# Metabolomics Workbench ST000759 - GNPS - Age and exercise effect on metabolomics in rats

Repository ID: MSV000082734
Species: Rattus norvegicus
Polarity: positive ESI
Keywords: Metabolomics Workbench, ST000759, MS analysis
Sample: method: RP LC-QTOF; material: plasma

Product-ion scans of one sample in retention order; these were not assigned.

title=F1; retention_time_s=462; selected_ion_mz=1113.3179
59.0658 0.03
777.6008 0.04
809.6710 0.01
832.6556 0.04
835.6508 0.18
1113.3278 1.00

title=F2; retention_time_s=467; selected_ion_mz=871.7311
184.0731 0.14
812.5622 0.03
813.6812 1.00
871.7302 0.18

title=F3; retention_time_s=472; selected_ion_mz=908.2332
207.0323 0.01
223.0616 0.01
266.9957 0.02
281.0492 0.04
297.0792 0.02
299.0535 0.01
341.0158 0.06
355.0683 0.15
371.1002 0.16
429.0843 0.08
445.1179 0.09
503.1049 0.02
519.1334 0.01
521.1131 0.01
806.6385 0.01
812.5616 0.01
835.6489 0.01
835.6859 0.01
850.6569 0.01
877.0889 0.01
905.3455 0.01
908.2317 1.00

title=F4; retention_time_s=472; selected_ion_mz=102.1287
57.0711 0.01
58.0685 0.03
60.0473 0.52
60.0842 0.39
74.0985 0.02
102.1289 1.00

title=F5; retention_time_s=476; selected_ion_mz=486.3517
88.1133 0.49
149.0162 0.03
399.2388 0.10
426.3126 0.27
426.3276 0.10
426.3588 0.03
486.3510 1.00

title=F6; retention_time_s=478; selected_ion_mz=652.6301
59.0632 0.06
59.0805 0.01
88.1104 0.01
102.1298 0.01
261.1259 0.01
262.1235 0.02
262.1521 0.01
263.2433 0.06
268.2649 0.03
297.2766 0.01
311.2928 0.03
337.2753 0.08
339.2983 0.02
340.2818 0.01
355.2825 0.16
355.3189 0.06
369.3558 0.03
463.3765 0.18
491.3895 0.02
491.4091 0.10
616.6075 0.02
617.5483 0.11
634.5961 0.05
634.6264 0.16
635.4080 0.01
652.6278 1.00

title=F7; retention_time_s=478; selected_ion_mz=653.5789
59.0626 0.16
83.0872 0.01
88.1134 0.02
102.1243 0.01
269.2274 0.01
337.2669 0.01
338.2752 0.02
355.2832 0.04
355.3148 0.01
356.2880 0.05
383.3331 0.01
463.3744 0.03
464.3683 0.04
464.3926 0.02
491.4044 0.01
491.4249 0.02
492.4142 0.07
506.3657 0.01
635.5895 0.01
635.6130 0.04
653.5742 1.00

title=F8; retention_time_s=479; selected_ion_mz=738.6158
161.1301 0.04
203.1763 0.06
215.1771 0.05
265.2477 0.06
316.1974 0.04
317.2112 0.05
335.2192 0.06
348.3282 0.04
369.3499 1.00
370.3520 0.09
370.3719 0.04
371.3569 0.13
439.2996 0.34
439.3349 0.17
464.3430 0.04
465.3227 0.87
467.3663 0.12
493.3844 0.21
549.4880 0.24
551.5074 0.09
577.5142 0.93
580.5400 0.05
605.5127 0.04
678.5025 0.04
685.5521 0.05
703.5690 0.18
721.5568 0.11
721.5776 0.09

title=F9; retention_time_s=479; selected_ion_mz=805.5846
88.1141 0.06
143.1535 0.06
184.0735 0.70
185.0756 0.30
186.0767 0.24
187.0812 0.07
369.3426 0.06
413.2611 0.64
414.2676 1.00
415.2723 0.68
508.3661 0.04
578.5134 0.06
601.5081 0.05
622.4820 0.40
664.5729 0.06
745.4880 0.05
745.5160 0.07
746.4827 0.38
747.6016 0.08
762.5418 0.18
764.5637 0.10
787.5938 0.07
787.6413 0.17
787.6786 0.13
801.6566 0.07
801.7013 0.13
802.6809 0.11
803.0598 0.06

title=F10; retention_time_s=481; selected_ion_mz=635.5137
59.0609 0.11
133.0811 0.02
635.5106 1.00

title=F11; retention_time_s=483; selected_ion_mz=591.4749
119.0842 0.03
147.1220 0.04
149.1328 0.02
161.1346 0.04
163.1147 0.03
165.0943 0.04
175.1499 0.03
187.1093 0.04
200.2428 0.03
201.2434 0.05
205.1209 0.02
223.1337 0.07
245.2248 0.02
247.2476 0.02
259.2412 0.03
369.3493 1.00
429.3679 0.05
445.3672 0.03
533.3446 0.14
591.4767 0.31

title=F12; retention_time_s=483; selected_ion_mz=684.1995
73.0486 0.01
147.0638 0.01
207.0305 0.03
221.0825 0.05
266.9958 0.02
281.0494 0.04
295.1023 0.01
324.9849 0.01
341.0154 0.18
355.0672 0.13
400.9833 0.02
429.0863 0.30
445.1208 0.01
489.0476 0.01
684.1982 1.00

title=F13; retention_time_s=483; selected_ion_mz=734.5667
88.1130 0.04
147.1152 0.01
161.1356 0.03
165.1644 0.02
175.1444 0.01
184.0731 0.10
203.1798 0.01
215.1753 0.02
233.1183 0.02
243.2093 0.01
259.2400 0.02
327.0718 0.01
333.2086 0.02
349.1986 0.03
369.3488 0.64
609.2497 0.03
629.5945 0.05
647.6363 0.01
674.4515 0.03
717.5340 0.06
717.5875 0.01
734.5609 1.00

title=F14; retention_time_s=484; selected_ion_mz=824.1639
640.5900 0.79
641.5988 0.09
764.5825 1.00
765.5884 0.15
821.0464 0.02
824.1566 0.17

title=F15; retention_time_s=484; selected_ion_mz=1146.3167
221.0865 0.01
223.0613 0.01
266.9949 0.01
281.0498 0.02
297.0986 0.01
341.0166 0.04
355.0663 0.10
369.1064 0.01
371.1007 0.08
429.0831 0.09
445.1146 0.08
503.1060 0.03
519.1178 0.02
577.1281 0.02
577.1415 0.01
593.1485 0.01
593.1605 0.01
667.1522 0.01
820.6610 0.01
823.6465 0.07
835.6548 0.01
853.6231 0.01
873.1792 0.01
889.2512 0.01
1095.2402 0.01
1111.2389 0.02
1111.2784 0.10
1146.3168 1.00

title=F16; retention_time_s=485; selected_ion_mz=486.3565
59.0659 0.04
88.1143 0.52
299.1595 0.15
399.2420 0.11
451.3358 0.15
486.3497 1.00

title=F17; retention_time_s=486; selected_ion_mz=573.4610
59.0646 0.26
88.1139 0.01
573.4618 1.00

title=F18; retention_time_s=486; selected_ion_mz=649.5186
59.0651 0.05
88.1126 0.17
258.2355 0.02
263.2540 0.02
264.2512 0.07
266.2694 0.02
562.4025 0.87
613.5940 0.02
629.6027 0.14
631.6046 0.52
649.5132 1.00

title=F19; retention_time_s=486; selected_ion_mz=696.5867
88.1170 0.03
219.2123 0.02
247.2436 0.05
311.3008 0.08
369.3526 0.23
579.5355 0.09
581.5381 0.81
661.5439 0.17
678.6328 0.14
679.4875 0.02
679.5574 0.07
696.5834 1.00

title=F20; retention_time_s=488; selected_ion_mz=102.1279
57.0736 0.02
58.0688 0.05
60.0480 0.49
60.0846 0.38
74.0993 0.03
102.1292 1.00

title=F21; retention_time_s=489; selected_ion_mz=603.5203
81.0689 0.07
88.1149 0.51
137.1278 0.07
193.0183 0.27
199.1107 0.05
212.1134 0.08
270.2444 0.09
283.2692 0.13
284.2642 0.16
311.2996 0.10
333.1808 0.26
369.3513 1.00
445.2888 0.04

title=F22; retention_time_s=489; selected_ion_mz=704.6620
59.0626 0.02
148.1226 0.04
155.1070 0.12
156.1108 0.04
161.1342 0.06
163.0745 0.08
175.1470 0.06
178.1201 0.03
184.0688 0.07
185.0760 0.06
273.2563 0.04
317.2081 0.25
318.2169 0.25
335.2215 0.30
336.2253 0.26
369.3513 0.60
370.3535 1.00
644.4335 0.06
686.5479 0.06
687.4691 0.06
704.6589 0.31

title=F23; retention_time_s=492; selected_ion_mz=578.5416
57.0748 0.01
123.0728 0.01
163.1146 0.01
191.1071 0.06
192.1040 0.01
192.1237 0.01
276.1708 0.01
280.1844 0.01
369.3460 0.01
397.2947 0.01
414.2674 0.01
462.3935 0.01
462.4132 0.02
517.4696 0.04
518.4601 0.19
518.4913 0.03
543.2830 0.01
561.4037 0.02
561.5476 0.01
578.5383 1.00

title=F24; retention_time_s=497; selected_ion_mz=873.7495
184.0727 0.15
786.6013 0.03
815.6951 1.00
873.7472 0.23

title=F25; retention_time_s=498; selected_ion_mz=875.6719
184.0733 0.07
185.0747 0.01
547.4701 0.01
548.4760 0.01
576.5057 0.01
578.4467 0.01
602.5232 0.02
630.4814 0.03
654.6143 0.02
758.5604 0.01
778.6071 0.04
788.6105 0.06
816.1201 0.02
816.5916 0.04
816.7051 0.07
817.7036 0.49
834.6740 0.01
837.6789 0.12
844.6603 0.01
845.6549 0.10
858.6832 0.02
875.6691 1.00

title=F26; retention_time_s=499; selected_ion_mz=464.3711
74.0982 0.64
88.1104 0.06
149.0233 0.03
171.1374 0.11
343.0244 0.07
464.3649 1.00

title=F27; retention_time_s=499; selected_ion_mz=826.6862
184.0731 0.31
391.2939 0.03
436.3400 0.08
529.3674 0.02
553.3696 0.05
575.4968 0.04
575.5168 0.02
654.6211 0.11
664.6553 0.03
767.5756 0.10
778.5941 0.32
808.6922 0.06
809.6161 0.11
815.6387 0.02
815.6934 1.00
816.6843 0.04

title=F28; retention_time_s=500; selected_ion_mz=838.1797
654.6104 0.75
655.6146 0.13
778.6021 1.00
779.6081 0.22
834.6711 0.07
838.1777 0.20

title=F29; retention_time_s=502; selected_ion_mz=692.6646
59.0646 0.30
88.1146 0.14
184.0780 0.12
262.2552 0.12
263.2380 0.29
280.2611 0.57
298.2713 0.21
301.1420 0.09
307.1888 0.11
307.2007 0.09
369.3502 1.00
370.3519 0.13
414.2624 0.08
427.3243 0.10
454.4293 0.77
595.2158 0.17
616.5895 0.20
619.5296 0.26
628.6075 0.40
656.6194 0.18
657.5439 0.13
657.5808 0.30
674.4957 0.10
674.6342 0.91
675.5184 0.12
675.5425 0.24
675.5958 0.35
690.3943 0.10

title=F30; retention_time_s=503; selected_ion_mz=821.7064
184.0741 0.01
431.2455 0.01
638.6401 0.05
762.6290 0.16
804.5467 0.01
821.6990 1.00

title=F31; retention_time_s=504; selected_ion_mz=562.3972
88.1139 0.31
102.1307 0.01
107.0487 0.04
149.0587 0.08
167.0656 0.04
167.0771 0.02
219.1775 0.01
223.1319 0.01
267.3000 0.02
433.3617 0.10
482.4006 0.05
489.4249 0.17
545.4849 0.04
545.5002 0.03
562.4014 1.00

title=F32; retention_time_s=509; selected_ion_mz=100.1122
53.0427 0.04
55.0577 1.00
58.0695 0.05
83.0870 0.82
100.1142 0.95

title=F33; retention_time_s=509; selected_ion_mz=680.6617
369.3500 0.05
383.3159 0.03
495.2601 0.14
551.3224 0.12
607.3826 0.24
662.6289 0.03
663.4467 1.00

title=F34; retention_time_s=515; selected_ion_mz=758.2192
147.0653 0.02
184.0725 0.01
207.0300 0.02
221.0833 0.04
266.9976 0.01
281.0501 0.17
295.1017 0.01
326.9646 0.01
341.0168 0.08
355.0678 0.05
415.0349 0.05
429.0859 0.09
475.0005 0.01
503.1045 0.13
741.1928 0.01
758.2166 1.00

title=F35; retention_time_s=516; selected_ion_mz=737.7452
59.0625 0.04
88.1119 0.12
102.1289 0.24
179.0008 0.06
180.0032 0.03
264.2690 0.03
369.1651 0.08
370.3547 0.09
383.3639 0.05
384.3658 0.06
431.2827 0.07
432.2744 0.05
432.2913 0.04
579.5315 0.17
579.5515 0.04
618.6196 0.08
619.6077 0.04
619.6296 0.03
620.6205 0.21
632.6210 0.09
637.6074 0.06
638.6315 0.10
650.6302 0.04
684.5610 0.08
702.5764 0.34
720.5694 0.07
720.6150 0.04
737.7462 1.00

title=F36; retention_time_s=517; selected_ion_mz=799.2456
59.0621 0.10
71.0877 0.01
149.0239 0.03
391.2799 0.20
391.3034 0.03
392.2853 0.18
739.0774 0.01
739.5245 0.04
760.6024 0.02
782.5490 0.09
782.5826 0.01
799.2379 1.00

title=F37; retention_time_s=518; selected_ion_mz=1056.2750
223.0624 0.01
266.9986 0.01
281.0514 0.03
297.0817 0.01
341.0164 0.04
355.0691 0.12
371.1007 0.14
415.0367 0.01
429.0846 0.07
445.1182 0.10
503.1015 0.01
519.1304 0.02
1056.2682 1.00

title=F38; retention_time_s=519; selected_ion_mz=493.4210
60.0855 0.02
88.1132 0.02
102.1290 1.00
103.1326 0.25
308.1100 0.03
476.2911 0.02

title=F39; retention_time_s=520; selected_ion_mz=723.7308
88.1132 0.32
135.1164 0.02
147.1163 0.02
161.1317 0.03
243.2095 0.02
264.2663 0.04
301.2143 0.03
302.2189 0.03
319.2248 0.04
320.2297 0.02
337.2377 0.02
338.2395 0.02
355.1841 0.06
369.3495 0.60
370.3535 0.80
618.6144 0.20
636.6252 0.09
663.4495 0.02
670.5599 0.05
688.5700 0.09
706.4952 0.03
706.5794 0.05
723.7285 1.00

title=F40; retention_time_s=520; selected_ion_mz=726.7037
59.0620 0.08
88.1133 0.87
335.1113 0.04
357.2033 0.35
358.2065 0.22
369.3453 0.15
370.3539 0.06
371.3554 0.11
372.3644 0.04
453.3536 0.06
620.6337 0.04
621.6214 0.04
658.6157 0.05
668.6674 0.04
691.5778 0.05
726.7122 1.00

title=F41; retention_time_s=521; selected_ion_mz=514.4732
88.1127 1.00
133.0830 0.11
133.0985 0.03
328.1899 0.13
328.2059 0.42
413.2565 0.21
413.2680 0.14
413.2772 0.05
479.4471 0.05
497.3758 0.15

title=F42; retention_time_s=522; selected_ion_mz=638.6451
264.2685 0.12
265.2686 0.16
266.2740 0.06
282.2829 0.03
283.2805 0.05
339.2937 0.03
590.6174 0.05
602.6127 0.11
603.5489 0.02
618.6331 0.04
619.6278 0.02
620.6213 1.00

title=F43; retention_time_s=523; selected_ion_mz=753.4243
340.0129 0.02
357.1974 0.01
361.3762 0.02
363.2487 0.01
369.3509 0.03
379.3843 0.07
384.2251 0.03
385.2262 0.02
413.2552 0.07
419.9521 0.01
753.4294 1.00

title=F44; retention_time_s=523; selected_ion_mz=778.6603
74.0978 0.03
100.1126 0.02
193.0203 0.01
209.0105 0.01
221.0465 0.08
237.0437 0.02
369.3448 0.01
425.3198 0.03
439.3462 0.01
453.3528 0.02
461.2927 0.03
473.3270 0.13
491.3490 0.01
523.4781 0.02
551.5027 0.01
579.5370 0.01
637.5511 0.01
713.5700 0.01
725.6033 0.04
731.5819 0.01
743.6180 0.38
760.6494 0.02
760.7491 0.02
761.6311 0.04
778.6609 1.00

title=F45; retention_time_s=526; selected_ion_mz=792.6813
88.1131 0.19
89.1157 0.01
184.0712 0.01
310.3079 0.01
792.6774 1.00

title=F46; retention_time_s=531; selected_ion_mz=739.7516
59.0644 0.01
88.1134 0.19
89.1164 0.05
264.2692 0.02
265.2703 0.02
282.2758 0.01
369.3522 0.01
371.1854 0.01
383.3695 0.01
433.2855 0.01
556.5121 0.01
616.6225 0.02
632.6147 0.01
632.6319 0.02
633.6352 0.03
634.6359 0.13
651.6376 0.01
652.6470 0.04
657.6570 0.01
673.6329 0.04
680.5033 0.01
695.5704 0.01
695.6056 0.01
704.5612 0.01
704.5960 0.01
721.6863 0.01
722.6003 0.01
739.7513 1.00

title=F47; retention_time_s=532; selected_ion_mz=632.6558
252.2677 0.10
264.2680 1.00
282.2777 0.18
368.3860 0.03
602.6192 0.06
614.6186 0.25

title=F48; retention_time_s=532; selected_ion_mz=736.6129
74.0980 0.01
88.1119 0.02
179.0001 0.10
185.0699 0.02
194.9973 0.02
301.2119 0.03
368.1745 0.04
369.3513 0.03
383.3626 0.27
431.2783 0.12
433.2555 0.02
447.2782 0.01
449.2931 0.02
593.3763 0.03
611.2330 0.01
611.2797 0.01
650.6567 0.01
659.6549 0.02
683.5583 0.09
701.5742 0.49
718.5918 0.05
719.5062 0.16
719.5598 0.01
719.5842 0.06
736.6089 1.00

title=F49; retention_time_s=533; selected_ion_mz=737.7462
88.1132 0.36
264.2670 0.04
614.6176 0.02
632.6277 0.24
650.6393 0.08
702.5687 0.01
735.3893 0.01
737.7435 1.00

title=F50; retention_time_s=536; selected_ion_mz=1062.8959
413.2653 0.12
672.6195 1.00
1062.8839 0.78

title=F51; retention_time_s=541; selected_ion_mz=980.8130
88.1129 0.03
339.2906 0.01
583.4388 0.01
601.5215 0.01
602.5244 0.01
603.5302 0.11
625.5149 0.01
627.5336 0.02
629.5460 0.01
653.5445 0.01
661.4750 0.01
663.4933 0.02
679.4940 0.01
681.5167 0.01
683.5152 0.01
895.6993 0.01
920.6658 0.01
922.7186 0.01
927.7537 0.02
945.7540 0.05
962.7551 0.01
963.7331 0.03
980.7985 1.00
